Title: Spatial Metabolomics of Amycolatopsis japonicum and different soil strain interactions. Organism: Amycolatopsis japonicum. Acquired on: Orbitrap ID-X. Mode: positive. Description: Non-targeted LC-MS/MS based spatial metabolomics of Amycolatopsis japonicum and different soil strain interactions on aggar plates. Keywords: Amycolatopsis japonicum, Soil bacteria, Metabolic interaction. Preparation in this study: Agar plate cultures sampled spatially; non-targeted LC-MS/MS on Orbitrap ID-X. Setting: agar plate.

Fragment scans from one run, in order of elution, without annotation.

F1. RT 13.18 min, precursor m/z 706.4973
Mz 495.274 abundance 1000;
Mz 551.338 abundance 584;
Mz 607.401 abundance 460;
Mz 663.464 abundance 338;
Mz 439.211 abundance 323;
Mz 383.147 abundance 80;
Mz 495.188 abundance 30;
Mz 495.148 abundance 24;
Mz 89.061 abundance 23;
Mz 551.188 abundance 14

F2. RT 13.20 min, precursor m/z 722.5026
Mz 89.061 abundance 1000;
Mz 327.207 abundance 764;
Mz 133.088 abundance 656;
Mz 397.282 abundance 497;
Mz 398.285 abundance 494;
Mz 495.273 abundance 231;
Mz 551.338 abundance 152;
Mz 177.115 abundance 137;
Mz 663.466 abundance 110;
Mz 607.405 abundance 98

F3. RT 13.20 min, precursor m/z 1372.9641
Mz 664.456 abundance 1000;
Mz 496.268 abundance 660;
Mz 495.265 abundance 642;
Mz 608.394 abundance 597;
Mz 552.331 abundance 587;
Mz 663.452 abundance 531;
Mz 665.459 abundance 454;
Mz 551.328 abundance 417;
Mz 607.391 abundance 357;
Mz 609.397 abundance 223

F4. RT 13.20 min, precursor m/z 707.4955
Mz 707.503 abundance 1000;
Mz 496.278 abundance 493;
Mz 552.341 abundance 364;
Mz 608.405 abundance 318;
Mz 495.274 abundance 295;
Mz 664.468 abundance 259;
Mz 439.211 abundance 146;
Mz 440.214 abundance 145;
Mz 551.338 abundance 129;
Mz 607.401 abundance 78

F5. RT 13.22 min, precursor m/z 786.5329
Mz 124.086 abundance 1000;
Mz 495.265 abundance 425;
Mz 551.328 abundance 273;
Mz 607.390 abundance 239;
Mz 663.453 abundance 164;
Mz 439.203 abundance 158;
Mz 383.139 abundance 52;
Mz 712.381 abundance 17;
Mz 673.284 abundance 15;
Mz 322.386 abundance 13

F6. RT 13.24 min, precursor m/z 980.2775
Mz 299.062 abundance 1000;
Mz 355.069 abundance 673;
Mz 359.028 abundance 660;
Mz 149.045 abundance 566;
Mz 221.084 abundance 526;
Mz 281.051 abundance 510;
Mz 429.088 abundance 438;
Mz 239.095 abundance 426;
Mz 225.043 abundance 405;
Mz 300.063 abundance 395

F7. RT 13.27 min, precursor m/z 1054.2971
Mz 355.069 abundance 1000;
Mz 299.062 abundance 743;
Mz 221.084 abundance 486;
Mz 359.027 abundance 422;
Mz 281.051 abundance 381;
Mz 149.045 abundance 377;
Mz 239.095 abundance 361;
Mz 225.043 abundance 301;
Mz 429.088 abundance 291;
Mz 285.010 abundance 250

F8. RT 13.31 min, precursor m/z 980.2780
Mz 299.062 abundance 1000;
Mz 355.069 abundance 681;
Mz 359.028 abundance 678;
Mz 221.085 abundance 584;
Mz 149.045 abundance 542;
Mz 281.051 abundance 493;
Mz 429.088 abundance 468;
Mz 239.095 abundance 421;
Mz 300.063 abundance 420;
Mz 356.070 abundance 419

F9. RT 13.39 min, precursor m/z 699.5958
Mz 105.002 abundance 1000;
Mz 429.313 abundance 142;
Mz 104.994 abundance 125;
Mz 97.103 abundance 98;
Mz 85.103 abundance 91;
Mz 83.087 abundance 78;
Mz 699.602 abundance 69;
Mz 89.007 abundance 57;
Mz 111.119 abundance 50;
Mz 357.290 abundance 34

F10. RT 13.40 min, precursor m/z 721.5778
Mz 397.281 abundance 1000;
Mz 398.285 abundance 904;
Mz 89.061 abundance 549;
Mz 133.088 abundance 354;
Mz 327.206 abundance 332;
Mz 177.115 abundance 73;
Mz 347.296 abundance 46;
Mz 348.298 abundance 36;
Mz 397.220 abundance 32;
Mz 87.044 abundance 32

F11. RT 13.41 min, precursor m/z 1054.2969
Mz 355.070 abundance 1000;
Mz 299.062 abundance 893;
Mz 221.085 abundance 614;
Mz 356.070 abundance 536;
Mz 149.045 abundance 508;
Mz 359.028 abundance 474;
Mz 239.095 abundance 452;
Mz 281.051 abundance 424;
Mz 225.043 abundance 376;
Mz 300.063 abundance 317

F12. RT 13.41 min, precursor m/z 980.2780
Mz 299.062 abundance 1000;
Mz 355.069 abundance 654;
Mz 359.027 abundance 609;
Mz 221.084 abundance 572;
Mz 149.045 abundance 570;
Mz 281.051 abundance 490;
Mz 429.088 abundance 423;
Mz 239.095 abundance 422;
Mz 356.070 abundance 409;
Mz 225.043 abundance 388

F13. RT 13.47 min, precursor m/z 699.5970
Mz 105.002 abundance 1000;
Mz 429.311 abundance 146;
Mz 97.102 abundance 110;
Mz 85.102 abundance 103;
Mz 699.594 abundance 76;
Mz 83.086 abundance 69;
Mz 89.007 abundance 60;
Mz 111.118 abundance 56;
Mz 357.287 abundance 39;
Mz 375.298 abundance 19

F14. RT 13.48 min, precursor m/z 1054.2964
Mz 355.069 abundance 1000;
Mz 299.062 abundance 778;
Mz 221.085 abundance 578;
Mz 356.070 abundance 511;
Mz 149.045 abundance 453;
Mz 359.028 abundance 436;
Mz 239.095 abundance 414;
Mz 281.051 abundance 384;
Mz 225.043 abundance 358;
Mz 300.062 abundance 278

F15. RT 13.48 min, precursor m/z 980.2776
Mz 299.062 abundance 1000;
Mz 355.069 abundance 680;
Mz 149.045 abundance 631;
Mz 221.084 abundance 621;
Mz 359.028 abundance 610;
Mz 281.051 abundance 503;
Mz 239.095 abundance 453;
Mz 429.088 abundance 432;
Mz 225.043 abundance 422;
Mz 300.062 abundance 355

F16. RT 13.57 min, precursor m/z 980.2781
Mz 299.062 abundance 1000;
Mz 355.069 abundance 727;
Mz 359.028 abundance 712;
Mz 429.088 abundance 565;
Mz 221.084 abundance 539;
Mz 281.051 abundance 500;
Mz 149.045 abundance 471;
Mz 239.095 abundance 380;
Mz 225.043 abundance 367;
Mz 415.036 abundance 267

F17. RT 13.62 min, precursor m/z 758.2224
Mz 299.062 abundance 1000;
Mz 281.051 abundance 545;
Mz 359.028 abundance 514;
Mz 149.044 abundance 406;
Mz 355.069 abundance 306;
Mz 415.036 abundance 295;
Mz 429.088 abundance 259;
Mz 221.084 abundance 259;
Mz 239.094 abundance 225;
Mz 503.107 abundance 224

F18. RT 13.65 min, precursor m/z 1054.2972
Mz 355.069 abundance 1000;
Mz 299.062 abundance 759;
Mz 221.084 abundance 500;
Mz 359.028 abundance 412;
Mz 239.095 abundance 368;
Mz 281.051 abundance 362;
Mz 149.045 abundance 359;
Mz 225.043 abundance 299;
Mz 429.088 abundance 287;
Mz 285.010 abundance 250

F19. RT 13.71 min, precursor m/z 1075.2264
Mz 1075.233 abundance 1000;
Mz 907.350 abundance 113;
Mz 673.194 abundance 82;
Mz 757.315 abundance 74;
Mz 603.463 abundance 70;
Mz 462.508 abundance 68;
Mz 499.905 abundance 68;
Mz 180.085 abundance 55

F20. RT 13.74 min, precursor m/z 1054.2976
Mz 355.069 abundance 1000;
Mz 299.062 abundance 800;
Mz 221.084 abundance 583;
Mz 356.070 abundance 526;
Mz 149.045 abundance 484;
Mz 359.028 abundance 428;
Mz 239.095 abundance 417;
Mz 281.051 abundance 392;
Mz 225.043 abundance 347;
Mz 300.062 abundance 299

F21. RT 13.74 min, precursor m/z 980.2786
Mz 299.062 abundance 1000;
Mz 149.045 abundance 635;
Mz 355.070 abundance 633;
Mz 221.085 abundance 632;
Mz 359.028 abundance 573;
Mz 281.052 abundance 497;
Mz 239.095 abundance 446;
Mz 225.043 abundance 423;
Mz 429.089 abundance 403;
Mz 300.063 abundance 326

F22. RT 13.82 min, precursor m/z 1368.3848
Mz 355.070 abundance 1000;
Mz 359.029 abundance 568;
Mz 285.010 abundance 538;
Mz 299.063 abundance 445;
Mz 429.089 abundance 426;
Mz 281.052 abundance 256;
Mz 341.019 abundance 236;
Mz 149.045 abundance 233;
Mz 371.102 abundance 221;
Mz 225.043 abundance 173

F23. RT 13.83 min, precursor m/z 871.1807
Mz 871.181 abundance 1000;
Mz 226.952 abundance 136;
Mz 638.130 abundance 85;
Mz 133.085 abundance 80;
Mz 119.110 abundance 68;
Mz 134.935 abundance 66;
Mz 110.022 abundance 47;
Mz 102.879 abundance 42

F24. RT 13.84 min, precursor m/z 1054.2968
Mz 355.070 abundance 1000;
Mz 299.062 abundance 825;
Mz 221.085 abundance 562;
Mz 356.070 abundance 524;
Mz 149.045 abundance 480;
Mz 359.028 abundance 467;
Mz 239.095 abundance 422;
Mz 281.052 abundance 389;
Mz 225.043 abundance 387;
Mz 285.010 abundance 317

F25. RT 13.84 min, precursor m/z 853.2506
Mz 356.071 abundance 1000;
Mz 355.071 abundance 929;
Mz 357.069 abundance 831;
Mz 299.063 abundance 659;
Mz 300.064 abundance 555;
Mz 360.029 abundance 543;
Mz 359.029 abundance 483;
Mz 361.027 abundance 478;
Mz 285.011 abundance 449;
Mz 358.069 abundance 448

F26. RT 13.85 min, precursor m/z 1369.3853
Mz 355.070 abundance 1000;
Mz 359.029 abundance 538;
Mz 285.010 abundance 491;
Mz 299.063 abundance 484;
Mz 356.071 abundance 418;
Mz 149.045 abundance 262;
Mz 429.088 abundance 241;
Mz 281.051 abundance 236;
Mz 341.019 abundance 227;
Mz 371.102 abundance 199

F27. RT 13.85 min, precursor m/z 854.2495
Mz 357.068 abundance 1000;
Mz 356.071 abundance 601;
Mz 355.071 abundance 462;
Mz 361.027 abundance 408;
Mz 301.060 abundance 362;
Mz 358.069 abundance 316;
Mz 285.010 abundance 302;
Mz 299.063 abundance 295;
Mz 287.009 abundance 285;
Mz 431.090 abundance 265

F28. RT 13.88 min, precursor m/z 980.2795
Mz 299.062 abundance 1000;
Mz 355.070 abundance 646;
Mz 221.085 abundance 626;
Mz 149.045 abundance 625;
Mz 359.028 abundance 608;
Mz 281.051 abundance 495;
Mz 239.095 abundance 460;
Mz 225.043 abundance 404;
Mz 429.089 abundance 391;
Mz 300.063 abundance 342
